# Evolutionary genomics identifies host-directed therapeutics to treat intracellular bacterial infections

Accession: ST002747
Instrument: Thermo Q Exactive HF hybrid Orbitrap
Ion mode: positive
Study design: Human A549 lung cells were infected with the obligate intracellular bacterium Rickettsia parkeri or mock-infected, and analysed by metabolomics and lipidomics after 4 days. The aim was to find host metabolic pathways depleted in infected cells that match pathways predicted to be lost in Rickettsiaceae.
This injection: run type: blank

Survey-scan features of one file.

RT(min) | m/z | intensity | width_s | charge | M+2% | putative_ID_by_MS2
0.53 | 455.2252 | 8.7e5 | 5 | 1 | - |
0.53 | 476.2858 | 8.7e5 | 8 | 1 | - |
0.53 | 462.3059 | 8.4e5 | 7 | - | - |
0.53 | 460.2901 | 7.9e5 | 9 | 1 | - |
0.53 | 453.2095 | 7.2e5 | 6 | - | - |
0.53 | 360.2377 | 7.1e5 | 7 | - | - |
0.53 | 383.2045 | 7.1e5 | 6 | - | - |
0.53 | 517.2620 | 6.5e5 | 5 | 1 | - |
0.53 | 416.2641 | 6.4e5 | 9 | - | - |
0.53 | 478.3007 | 6.2e5 | 9 | 1 | - |
0.53 | 430.2436 | 6.0e5 | 7 | - | - |
0.53 | 501.2671 | 6.0e5 | 7 | 1 | - |
0.53 | 515.2467 | 6.0e5 | 5 | 1 | - |
0.53 | 396.2227 | 5.9e5 | 6 | - | - |
0.53 | 508.3119 | 5.6e5 | 7 | - | - |
0.53 | 504.3164 | 5.2e5 | 9 | - | - |
0.53 | 518.3323 | 5.2e5 | 8 | - | - |
0.53 | 346.2033 | 4.4e5 | 2 | - | - |
0.53 | 469.2043 | 4.4e5 | 6 | - | - |
0.53 | 534.3275 | 4.4e5 | 7 | - | - |
0.53 | 482.2961 | 4.3e5 | 6 | - | - |
0.54 | 441.2095 | 1.0e6 | 7 | 1 | - |
0.54 | 446.3111 | 7.7e5 | 6 | 1 | - |
0.54 | 432.2952 | 6.2e5 | 7 | - | - |
0.54 | 452.2853 | 5.5e5 | 8 | - | - |
0.54 | 506.3324 | 5.0e5 | 9 | 1 | - |
0.54 | 490.2649 | 4.9e5 | 6 | - | - |
0.54 | 395.1677 | 4.6e5 | 7 | - | - |
0.54 | 388.2692 | 4.4e5 | 10 | - | - |
0.54 | 460.3266 | 7.2e5 | 6 | - | - |
0.54 | 466.3012 | 6.8e5 | 8 | - | - |
0.54 | 439.2304 | 5.7e5 | 7 | - | - |
0.54 | 520.3490 | 5.5e5 | 6 | - | - |
0.54 | 504.2803 | 5.0e5 | 8 | - | - |
0.54 | 476.2664 | 4.6e5 | 3 | - | - |
0.54 | 293.1957 | 4.5e5 | 2 | - | - |
0.54 | 423.2357 | 4.5e5 | 9 | - | - |
0.54 | 444.2590 | 4.3e5 | 7 | - | - |
0.55 | 393.2844 | 1.1e6 | 2 | - | - |
0.55 | 384.2955 | 9.7e5 | 3 | - | - |
0.55 | 394.2437 | 9.0e5 | 8 | - | - |
0.55 | 427.2307 | 8.6e5 | 9 | - | - |
0.55 | 367.2688 | 5.3e5 | 2 | - | - |
0.55 | 464.3220 | 4.9e5 | 9 | - | - |
0.55 | 513.2670 | 4.8e5 | 6 | - | - |
0.55 | 409.2200 | 4.5e5 | 11 | - | - |
0.56 | 385.1832 | 2.2e6 | 5 | 1 | - |
0.56 | 443.2254 | 1.3e6 | 7 | 1 | - |
0.56 | 408.2591 | 1.1e6 | 8 | - | - |
0.56 | 499.2516 | 7.9e5 | 8 | 1 | - |
0.56 | 450.3063 | 5.9e5 | 8 | 1 | - |
0.56 | 490.3010 | 4.9e5 | 12 | - | - |
0.56 | 488.3214 | 4.7e5 | 13 | - | - |
0.56 | 379.3052 | 4.6e5 | 2 | - | - |
0.57 | 228.1959 | 3.9e6 | 4 | 1 | - | C13H26NO2+
0.57 | 367.2098 | 6.2e5 | 5 | - | - |
0.58 | 250.1777 | 2.2e6 | 3 | 1 | - |
0.58 | 368.2643 | 6.8e5 | 3 | - | - |
0.58 | 442.3375 | 5.7e5 | 2 | - | - |
0.58 | 483.2566 | 5.1e5 | 11 | 1 | - |
0.61 | 279.0933 | 2.3e6 | 2 | 1 | - |
0.61 | 366.1982 | 4.9e5 | 3 | - | - |
0.61 | 380.2139 | 4.5e5 | 2 | - | - |
0.61 | 482.3689 | 4.8e5 | 3 | 1 | - |
0.61 | 465.3423 | 4.8e5 | 2 | - | - |
0.62 | 369.1885 | 1.1e6 | 9 | 1 | - |
0.62 | 406.2243 | 7.7e5 | 4 | 1 | - |
0.64 | 291.2165 | 1.8e6 | 3 | 1 | - |
0.64 | 308.2430 | 5.9e5 | 2 | - | - | C15H34NO5+
0.66 | 343.2954 | 1.0e6 | 2 | 1 | - |
0.66 | 418.2437 | 1.2e6 | 3 | 1 | - |
0.67 | 423.1990 | 1.1e6 | 3 | 1 | - |
0.71 | 349.2584 | 1.3e6 | 3 | 1 | - |
0.72 | 366.2850 | 4.4e6 | 3 | 1 | 3 | C18H40NO6+
0.72 | 274.2739 | 1.5e6 | 3 | 1 | - |
0.72 | 371.2404 | 4.9e5 | 3 | 1 | - |
0.74 | 230.2478 | 5.3e5 | 3 | 1 | - |
0.75 | 290.2688 | 5.4e5 | 3 | 1 | - |
0.76 | 385.3172 | 1.3e6 | 3 | 1 | - |
0.77 | 341.2797 | 9.2e7 | 3 | 1 | 2 | C19H37N2O3+
0.77 | 428.3847 | 1.3e7 | 3 | 1 | 4 |
0.77 | 442.4003 | 1.1e7 | 3 | 1 | 5 |
0.77 | 363.2616 | 8.0e6 | 3 | 1 | 4 |
0.77 | 399.3330 | 1.8e6 | 3 | 1 | - |
0.77 | 323.2692 | 1.3e6 | 3 | 1 | - |
0.77 | 414.3691 | 8.0e5 | 3 | 1 | - |
0.77 | 681.5522 | 4.3e5 | 2 | 1 | - |
0.77 | 306.2902 | 4.8e5 | 3 | 1 | - |
0.79 | 337.2348 | 6.2e5 | 62 | - | - |
0.82 | 424.3269 | 5.2e5 | 3 | 1 | - |
0.84 | 230.2479 | 2.9e6 | 3 | 1 | 1 |
0.84 | 258.2427 | 4.8e5 | 2 | 1 | - | C15H32NO2+
0.86 | 545.3944 | 1.1e6 | 2 | 1 | 7 |
1.05 | 304.2998 | 1.2e6 | 3 | 1 | - | C21H38N [M]+
1.06 | 277.2373 | 6.6e5 | 3 | 1 | - |
1.09 | 422.3740 | 1.0e6 | 3 | 1 | 4 |
1.16 | 335.1253 | 7.2e5 | 4 | 1 | - |
1.20 | 482.3243 | 5.1e5 | 3 | 1 | 6 |
1.24 | 538.4581 | 6.9e5 | 3 | 1 | 6 |
1.25 | 399.2506 | 2.6e6 | 3 | 1 | 3 | C18H39O7P [M+H]+
1.25 | 500.3715 | 7.1e5 | 3 | 1 | - |
1.25 | 258.2791 | 1.9e6 | 3 | 1 | - |
1.26 | 486.3557 | 8.8e5 | 3 | 1 | - |
1.26 | 383.2040 | 6.2e5 | 3 | 1 | - |
1.26 | 286.2739 | 1.2e6 | 3 | 1 | - |
1.27 | 372.3472 | 5.8e5 | 3 | 1 | - | C22H46NO3+
1.27 | 394.3293 | 5.0e5 | 3 | 1 | - |
1.31 | 298.3467 | 6.3e5 | 3 | 1 | - | C20H44N+
1.37 | 426.3576 | 4.7e5 | 5 | 1 | - | C25H48NO4+
1.40 | 372.3473 | 8.6e5 | 3 | 1 | - | C22H46NO3+
1.40 | 394.3294 | 6.4e5 | 3 | 1 | - | C22H45NNaO3+
1.50 | 529.3996 | 3.5e6 | 3 | 1 | 5 |
1.50 | 478.3219 | 2.7e6 | 3 | 1 | 7 |
1.55 | 487.3523 | 4.7e5 | 3 | 1 | 8 |
1.57 | 332.3310 | 1.5e6 | 3 | 1 | 3 |
1.63 | 636.3585 | 5.5e5 | 3 | 1 | - |
1.64 | 529.3992 | 1.2e8 | 3 | 1 | 5 |
1.64 | 551.3810 | 1.1e7 | 3 | 1 | 5 |
1.64 | 619.3687 | 6.8e5 | 3 | 1 | - |
1.64 | 550.3745 | 6.6e5 | 3 | - | - |
1.64 | 567.3552 | 6.0e5 | 2 | 1 | - |
1.64 | 528.3933 | 8.1e6 | 3 | - | - |
1.68 | 487.3524 | 6.4e6 | 3 | 1 | 4 |
1.68 | 509.3345 | 1.4e6 | 3 | 1 | 5 |
1.68 | 531.3163 | 8.6e5 | 3 | 1 | 5 |
1.74 | 284.3311 | 1.2e6 | 3 | 1 | 2 |
1.82 | 402.3577 | 5.2e5 | 3 | 1 | - |
1.84 | 376.3185 | 1.1e6 | 4 | 1 | - |
1.84 | 336.3259 | 9.1e5 | 4 | 1 | - | C22H42NO+
1.85 | 684.4449 | 5.8e5 | 3 | 1 | 11 |
1.88 | 326.3780 | 1.1e6 | 3 | 1 | 3 |
1.93 | 314.3051 | 2.9e6 | 3 | 1 | 2 |
1.97 | 512.4156 | 5.9e5 | 4 | 1 | - | C26H58NO8+
1.98 | 468.3895 | 8.3e5 | 3 | 1 | 6 |
1.99 | 424.3631 | 8.9e5 | 4 | 1 | 5 | C22H50NO6+
2.00 | 636.4235 | 9.6e5 | 5 | 1 | - | C32H63NO9P+
2.00 | 380.3369 | 5.1e5 | 3 | 1 | - |
2.00 | 376.3184 | 2.0e6 | 4 | 1 | 3 |
2.01 | 336.3258 | 1.5e6 | 4 | 1 | 3 | C22H42NO+
2.11 | 453.4414 | 5.3e5 | 4 | - | - |
2.12 | 439.4257 | 6.3e5 | 4 | 1 | - |
2.12 | 352.3209 | 2.4e6 | 4 | 1 | 3 |
2.12 | 410.3740 | 4.3e5 | 4 | 1 | - |
2.12 | 374.3028 | 1.5e6 | 4 | 1 | - |
2.24 | 482.4052 | 9.5e5 | 8 | 1 | 5 | C25H56NO7+
2.26 | 438.3790 | 9.5e5 | 8 | - | - |
2.29 | 394.3528 | 6.1e5 | 7 | 1 | - | C21H48NO5+
2.31 | 360.3623 | 4.7e5 | 3 | 1 | 5 | C25H46N [M]+
2.42 | 420.3320 | 1.1e6 | 3 | 1 | 3 |
2.42 | 425.2873 | 6.2e5 | 3 | 1 | - |
2.45 | 369.3838 | 5.0e5 | 3 | 1 | - |
2.49 | 385.3787 | 5.7e5 | 3 | - | - |
2.62 | 654.3322 | 4.3e6 | 3 | 1 | 8 |
2.62 | 637.3055 | 1.4e6 | 3 | 1 | 7 |
2.62 | 724.4103 | 1.2e6 | 3 | 1 | 11 |
2.62 | 738.4261 | 1.2e6 | 3 | 1 | 12 |
2.62 | 682.3643 | 6.2e5 | 3 | 1 | 10 |
2.62 | 668.3479 | 4.8e5 | 3 | 1 | 9 |
2.68 | 430.3891 | 6.0e5 | 3 | 1 | 4 |
2.72 | 336.3259 | 1.2e6 | 3 | 1 | - |
2.72 | 441.4414 | 6.9e5 | 5 | 1 | 7 |
2.72 | 399.3943 | 4.4e5 | 3 | 1 | - |
2.72 | 376.3185 | 1.9e6 | 6 | 1 | 4 |
2.72 | 354.3364 | 1.9e6 | 6 | 1 | 3 |
2.72 | 455.4571 | 5.8e5 | 6 | 1 | 6 |
2.73 | 412.3897 | 6.3e5 | 4 | 1 | 5 |
2.78 | 628.4994 | 5.8e5 | 3 | 1 | 7 |
2.79 | 328.3208 | 9.5e5 | 3 | 1 | - |
2.81 | 584.4732 | 8.5e5 | 3 | 1 | 6 | C30H66NO9+
2.82 | 342.3365 | 6.3e6 | 3 | 1 | 3 | C21H44NO2+
2.82 | 540.4470 | 1.1e6 | 3 | 1 | 7 | C28H62NO8+
2.84 | 496.4207 | 1.3e6 | 3 | 1 | 5 | C26H58NO7+
2.86 | 452.3945 | 1.2e6 | 4 | 1 | 5 |
2.88 | 408.3682 | 7.1e5 | 4 | 1 | 7 |
2.95 | 554.1760 | 4.7e5 | 3 | 1 | 30 |
2.96 | 408.3083 | 6.6e6 | 3 | 1 | 5 | C22H43NNaO4+
2.96 | 473.4312 | 3.9e6 | 3 | 1 | 5 |
2.96 | 228.1958 | 3.6e6 | 3 | 1 | - |
2.96 | 487.4469 | 3.5e6 | 3 | 1 | 5 |
2.96 | 431.3840 | 3.0e6 | 3 | 1 | 4 |
2.96 | 444.3795 | 2.5e6 | 3 | 1 | 3 |
2.96 | 459.4155 | 1.2e6 | 3 | 1 | - |
2.96 | 250.1776 | 1.1e6 | 3 | - | - |
2.96 | 445.4000 | 6.3e5 | 3 | 1 | - |
2.96 | 227.2117 | 4.4e5 | 2 | 1 | - |
2.97 | 417.3685 | 1.7e6 | 3 | 1 | 5 |
2.97 | 430.3640 | 1.6e6 | 3 | 1 | 3 |
2.97 | 226.1801 | 8.8e5 | 3 | 1 | - | C13H24NO2+
2.97 | 424.2822 | 8.6e5 | 3 | 1 | - |
2.99 | 478.4382 | 6.5e5 | 2 | 1 | 6 |
3.04 | 518.3691 | 7.2e5 | 2 | 1 | 8 | C27H52NO8+
3.04 | 523.3243 | 4.3e5 | 2 | 1 | - |
3.09 | 408.3083 | 3.9e6 | 3 | 1 | 4 |
3.09 | 228.1958 | 2.9e6 | 3 | 1 | - | C13H26NO2+
3.09 | 487.4469 | 2.7e6 | 3 | 1 | 5 |
3.09 | 473.4312 | 2.7e6 | 3 | 1 | 5 |
3.09 | 431.3840 | 1.9e6 | 3 | 1 | 3 |
3.09 | 444.3796 | 1.8e6 | 3 | 1 | 3 |
3.09 | 244.1907 | 1.2e6 | 3 | 1 | - | C13H26NO3+
3.09 | 430.3640 | 1.1e6 | 3 | 1 | - |
3.09 | 417.3684 | 1.0e6 | 3 | 1 | 4 |
3.09 | 459.4155 | 9.7e5 | 3 | 1 | - |
3.09 | 250.1777 | 7.7e5 | 3 | - | - |
3.09 | 226.1801 | 5.4e5 | 3 | 1 | - | C13H24NO2+
3.09 | 424.2822 | 5.1e5 | 3 | 1 | - |
3.09 | 445.4001 | 5.0e5 | 3 | 1 | - |
3.10 | 642.5150 | 5.4e5 | 2 | 1 | - |
3.12 | 598.4884 | 6.4e5 | 3 | 1 | 7 | C31H68NO9+
3.14 | 554.4624 | 9.5e5 | 3 | 1 | 7 |
3.15 | 510.4365 | 1.1e6 | 2 | 1 | 5 | C27H60NO7+
3.16 | 601.4399 | 5.1e5 | 2 | 2 | - |
3.17 | 466.4103 | 9.7e5 | 2 | 1 | 4 |
3.17 | 579.4265 | 5.7e5 | 2 | 2 | - |
3.18 | 557.4135 | 6.4e5 | 2 | 2 | - |
3.18 | 422.3839 | 5.6e5 | 3 | - | - |
3.19 | 535.4003 | 6.0e5 | 2 | 2 | - |
3.20 | 513.3875 | 4.9e5 | 2 | 2 | - |
3.21 | 340.3936 | 1.1e6 | 2 | 1 | - | C23H50N+
3.25 | 526.4313 | 6.6e5 | 47 | 1 | 7 | C27H60NO8+
3.27 | 315.2529 | 5.5e5 | 61 | - | - | Dibutyl sebacate, C18H34O4 [M+H]+
3.33 | 576.4178 | 9.7e5 | 2 | 1 | 7 |
3.33 | 590.4334 | 7.3e5 | 3 | 1 | 9 |
3.33 | 489.3130 | 5.7e5 | 3 | 1 | - | C29H46O4P+
3.33 | 547.3660 | 4.5e5 | 3 | 1 | - |
3.37 | 356.3521 | 2.2e6 | 3 | 1 | 2 | NAE 20:0, C22H45NO2 [M+H]+
3.38 | 370.3679 | 1.2e7 | 2 | 1 | 3 | C23H48NO2+
3.38 | 628.1948 | 7.0e5 | 2 | 1 | 42 |
3.38 | 655.2823 | 5.7e5 | 3 | 1 | - |
3.42 | 426.3940 | 4.5e5 | 2 | 1 | - |
3.47 | 681.4948 | 5.3e5 | 2 | 2 | - |
3.48 | 659.4818 | 6.8e5 | 3 | 2 | - |
3.49 | 637.4683 | 1.0e6 | 2 | 2 | - |
3.51 | 615.4551 | 1.4e6 | 2 | 2 | - |
3.52 | 391.2840 | 1.9e7 | 2 | 1 | 4 |
3.52 | 492.4046 | 1.4e7 | 2 | 1 | 6 |
3.52 | 478.3890 | 1.4e7 | 2 | 1 | 5 |
3.52 | 464.3734 | 3.0e6 | 2 | 1 | 6 |
3.52 | 436.3418 | 2.9e6 | 2 | 1 | 7 |
3.52 | 803.5428 | 2.9e6 | 2 | 1 | 16 |
3.52 | 429.2400 | 2.0e6 | 2 | 1 | 7 |
3.52 | 454.2925 | 1.3e6 | 2 | 1 | - | C26H41NNaO4+
3.52 | 450.3575 | 1.2e6 | 2 | 1 | - |
3.52 | 449.3372 | 8.3e5 | 3 | 1 | - |
3.52 | 409.4514 | 5.9e5 | 2 | 1 | - |
3.52 | 435.3217 | 5.1e5 | 3 | 1 | - |
3.52 | 413.2659 | 3.0e7 | 2 | 1 | 4 |
3.52 | 593.4420 | 1.6e6 | 2 | 2 | - |
3.52 | 422.3261 | 1.2e6 | 2 | 1 | - | C25H44NO4+
3.52 | 353.1569 | 5.6e5 | 32 | 1 | - |
3.53 | 571.4291 | 1.4e6 | 3 | 2 | - |
3.54 | 371.3153 | 5.0e5 | 3 | 1 | - | Di(2-ethylhexyl) adipate, C22H42O4 [M+H]+
3.55 | 393.2979 | 5.7e5 | 2 | 1 | - |
3.55 | 549.4158 | 1.1e6 | 2 | 2 | - |
3.57 | 527.4029 | 8.7e5 | 2 | 2 | - |
3.59 | 505.3896 | 7.3e5 | 2 | 2 | - |
3.61 | 483.3772 | 4.4e5 | 3 | 2 | - |
3.64 | 368.4250 | 6.1e6 | 3 | 1 | 3 |
3.71 | 688.2691 | 4.9e5 | 3 | 1 | - |
3.72 | 683.3136 | 1.1e6 | 3 | 1 | - |
3.77 | 702.2137 | 5.2e5 | 3 | 1 | 46 |
3.79 | 360.3234 | 9.5e5 | 2 | 1 | - |
3.79 | 675.6763 | 8.6e5 | 2 | 1 | 12 |
3.79 | 338.3415 | 2.3e6 | 3 | 1 | 3 | C22H44NO+
3.86 | 398.3993 | 1.2e7 | 3 | 1 | 4 | C25H52NO2+
3.87 | 384.3835 | 2.3e6 | 3 | 1 | 4 | NAE 22:0, C24H49NO2 [M+H]+
3.91 | 441.2976 | 1.6e6 | 14 | - | - |
3.91 | 506.4207 | 6.4e5 | 15 | 1 | - |
3.91 | 454.4256 | 4.9e5 | 3 | 1 | - |
3.94 | 442.3010 | 5.0e5 | 14 | - | - |
3.94 | 419.3155 | 9.4e5 | 16 | - | - | C26H43O4+
3.95 | 520.4363 | 6.8e5 | 14 | 1 | - |
4.02 | 774.2812 | 6.6e5 | 4 | 1 | - |
4.02 | 934.6403 | 4.7e5 | 3 | 1 | 21 |
4.11 | 713.3614 | 4.6e5 | 4 | 1 | - |
4.13 | 711.3450 | 1.6e6 | 5 | 1 | - |
4.13 | 752.3715 | 5.5e5 | 3 | 1 | - |
4.13 | 716.3002 | 7.8e5 | 4 | 1 | - |
4.13 | 781.4230 | 4.6e5 | 4 | 1 | 12 |
4.14 | 769.6083 | 2.2e6 | 3 | 1 | 12 |
4.29 | 536.4805 | 4.4e5 | 3 | 1 | 8 |
4.30 | 801.5982 | 1.3e6 | 3 | 1 | 14 |
4.42 | 801.5980 | 1.5e6 | 3 | 1 | 16 |
4.44 | 426.4304 | 9.8e6 | 3 | 1 | 5 | C27H56NO2+
4.45 | 412.4148 | 2.1e6 | 3 | 1 | - | NAE 24:0, C26H53NO2 [M+H]+
4.60 | 744.3313 | 9.4e5 | 5 | 1 | - |
4.61 | 531.4078 | 2.7e6 | 4 | 1 | 4 |
4.61 | 553.3897 | 1.6e6 | 4 | 1 | 7 |
4.61 | 618.5125 | 1.2e6 | 4 | 1 | 9 |
4.61 | 823.4700 | 4.5e5 | 5 | 1 | 18 |
4.61 | 632.5282 | 1.3e6 | 3 | 1 | 10 |
4.61 | 852.5587 | 6.6e5 | 4 | 1 | 12 |
4.61 | 741.3924 | 5.3e5 | 5 | 1 | - |
4.61 | 589.4609 | 4.7e5 | 4 | 1 | 11 |
4.62 | 739.3760 | 1.9e6 | 5 | 1 | - |
4.62 | 847.6033 | 9.7e5 | 4 | 1 | - |
4.62 | 809.4542 | 6.4e5 | 5 | 1 | 13 |
4.62 | 780.4024 | 5.4e5 | 5 | - | - |
4.63 | 782.5481 | 4.5e5 | 3 | 1 | 16 |
4.63 | 570.5469 | 4.4e5 | 4 | 1 | - |
4.66 | 512.5037 | 6.8e5 | 16 | - | - |
4.68 | 564.4292 | 5.8e5 | 3 | 1 | - |
4.68 | 569.3845 | 5.6e5 | 3 | 1 | - |
4.70 | 755.5560 | 1.0e6 | 4 | 1 | 14 |
4.79 | 759.5872 | 1.0e7 | 4 | 1 | 12 |
4.79 | 764.5423 | 4.1e6 | 4 | 1 | 11 |
4.79 | 742.5607 | 1.8e6 | 4 | 1 | 11 |
4.79 | 871.5022 | 4.5e5 | 5 | 1 | - |
4.79 | 570.5469 | 5.3e6 | 4 | 1 | 9 |
4.79 | 758.5810 | 7.4e5 | 4 | - | - |
4.80 | 786.5245 | 2.2e6 | 5 | 1 | 11 |
4.86 | 703.5747 | 4.6e5 | 4 | 1 | 12 |
4.93 | 706.5376 | 1.3e6 | 3 | 1 | - | PC 30:0, C38H76NO8P [M+H]+
4.93 | 828.6161 | 6.8e5 | 4 | 1 | - |
4.93 | 760.6281 | 1.2e7 | 4 | 1 | 11 |
4.93 | 376.3951 | 2.9e6 | 4 | 1 | - |
4.93 | 1476.2873 | 1.2e6 | 2 | 1 | 41 |
4.93 | 761.1297 | 8.1e5 | 3 | - | - |
4.93 | 796.6992 | 6.0e5 | 2 | 1 | - |
4.93 | 759.6212 | 4.4e5 | 3 | - | - |
4.94 | 738.6464 | 1.5e8 | 3 | 1 | 11 |
4.94 | 737.6404 | 6.6e6 | 3 | - | - |
4.94 | 845.6059 | 1.1e6 | 4 | 1 | - |
4.94 | 236.1675 | 5.3e5 | 5 | - | - |
4.94 | 776.6018 | 4.9e5 | 3 | 1 | - |
4.94 | 818.5856 | 4.5e5 | 4 | 1 | 62 |
4.95 | 301.7891 | 6.6e5 | 3 | - | - |
4.96 | 459.3539 | 5.2e5 | 6 | - | - |
5.01 | 1210.8125 | 5.1e5 | 4 | 1 | 34 |
5.02 | 353.1568 | 4.4e5 | 4 | - | - |
5.08 | 454.4619 | 7.5e6 | 4 | 1 | 6 | C29H60NO2+
5.09 | 641.3032 | 5.3e5 | 4 | 1 | 8 |
5.09 | 758.5696 | 5.9e5 | 9 | 1 | 18 | PC 34:2, C42H80NO8P [M+H]+
5.10 | 732.5538 | 1.3e6 | 4 | 1 | 11 |
5.11 | 440.4463 | 1.6e6 | 4 | 1 | 4 | C28H58NO2+
5.14 | 766.5537 | 6.9e5 | 4 | 1 | 14 |
5.14 | 780.5705 | 5.7e5 | 4 | 1 | - |
5.15 | 851.5015 | 4.9e5 | 5 | 1 | - |
5.16 | 642.4085 | 8.3e5 | 8 | - | - |
5.16 | 808.4340 | 5.3e5 | 6 | 1 | 13 |
5.17 | 712.4866 | 2.3e6 | 8 | 1 | 12 |
5.17 | 767.4075 | 1.8e6 | 6 | 1 | - |
5.17 | 772.3628 | 8.3e5 | 6 | 1 | - |
5.17 | 837.4858 | 5.6e5 | 6 | - | - |
5.17 | 647.3636 | 5.1e5 | 7 | 1 | 10 |
5.17 | 726.5021 | 2.3e6 | 8 | 1 | 12 |
5.17 | 625.3816 | 6.1e5 | 8 | - | - |
5.17 | 683.4349 | 4.8e5 | 8 | - | - |
5.21 | 353.1569 | 5.4e5 | 9 | 1 | - |
5.23 | 673.5427 | 1.7e6 | 4 | 1 | 11 |
5.23 | 708.5110 | 7.9e5 | 4 | 1 | 12 |
5.24 | 687.5583 | 1.6e6 | 4 | 1 | 11 |
5.24 | 586.4376 | 9.6e5 | 4 | 1 | 10 |
5.24 | 694.4952 | 7.6e5 | 4 | 1 | 13 |
5.27 | 509.5037 | 1.1e6 | 9 | 1 | - |
5.27 | 844.5840 | 9.9e5 | 5 | - | - |
5.27 | 596.6086 | 6.6e5 | 6 | - | - |
5.28 | 797.6493 | 2.2e6 | 4 | 1 | - | C46H90N2O6P+
5.28 | 962.7145 | 1.8e6 | 5 | - | - |
5.28 | 1180.8748 | 6.7e5 | 4 | - | - |
5.28 | 1182.3760 | 5.0e5 | 3 | - | - |
5.29 | 753.6125 | 5.6e8 | 4 | 1 | 11 |
5.29 | 775.5943 | 4.3e7 | 5 | 1 | 10 |
5.29 | 1151.8965 | 5.0e6 | 4 | 2 | - |
5.29 | 301.7920 | 3.1e6 | 2 | - | - |
5.29 | 1140.9063 | 2.2e6 | 3 | 2 | - |
5.29 | 754.5514 | 1.2e6 | 3 | - | - |
5.29 | 1195.3861 | 1.1e6 | 4 | - | - |
5.29 | 1531.2055 | 8.0e5 | 3 | - | - |
5.29 | 1194.3864 | 7.1e5 | 5 | - | - |
5.29 | 610.6236 | 5.9e5 | 8 | - | - |
5.29 | 759.4249 | 5.5e5 | 2 | - | - |
5.29 | 752.6067 | 3.6e7 | 4 | - | - |
5.29 | 1506.2172 | 2.3e7 | 3 | 1 | 37 |
5.29 | 1528.1987 | 5.4e6 | 3 | 1 | 51 |
5.29 | 764.6034 | 4.5e6 | 4 | 2 | - |
5.29 | 774.5869 | 2.8e6 | 4 | - | - |
5.29 | 791.5676 | 2.7e6 | 4 | 1 | 22 |
5.29 | 754.7879 | 1.5e6 | 3 | - | - |
5.29 | 753.9738 | 1.0e6 | 3 | - | - |
5.29 | 754.2350 | 7.8e5 | 3 | - | - |
5.29 | 1186.3865 | 6.3e5 | 3 | - | - |
5.30 | 1505.2123 | 3.5e6 | 3 | - | - |
5.30 | 1528.6987 | 2.6e6 | 3 | 2 | - |
5.30 | 840.7168 | 2.1e6 | 4 | 1 | - |
5.30 | 1517.2026 | 2.0e6 | 3 | 1 | 45 |
5.30 | 751.5994 | 1.4e6 | 4 | - | - |
5.30 | 1527.1902 | 9.0e5 | 3 | - | - |
5.30 | 1223.8648 | 6.1e5 | 4 | - | - |
5.30 | 1571.6898 | 5.4e5 | 3 | - | - |
5.31 | 811.6653 | 9.2e6 | 5 | 1 | 16 | SM 42:3;O2, C47H91N2O6P [M+H]+
5.31 | 1194.8850 | 2.2e6 | 3 | - | - |
5.31 | 1517.7047 | 1.7e6 | 4 | 2 | - |
5.31 | 854.7326 | 1.2e6 | 4 | 1 | - |
5.31 | 313.1432 | 8.1e5 | 99 | - | - | C19H21O4+
5.31 | 1151.3917 | 7.8e5 | 4 | - | - |
5.32 | 776.0954 | 3.9e6 | 5 | 1 | - |
5.32 | 843.5805 | 1.8e6 | 6 | - | - |
5.32 | 963.7191 | 1.3e6 | 4 | - | - |
5.32 | 778.6039 | 1.0e6 | 5 | - | - |
5.32 | 1181.3774 | 8.5e5 | 4 | - | - |
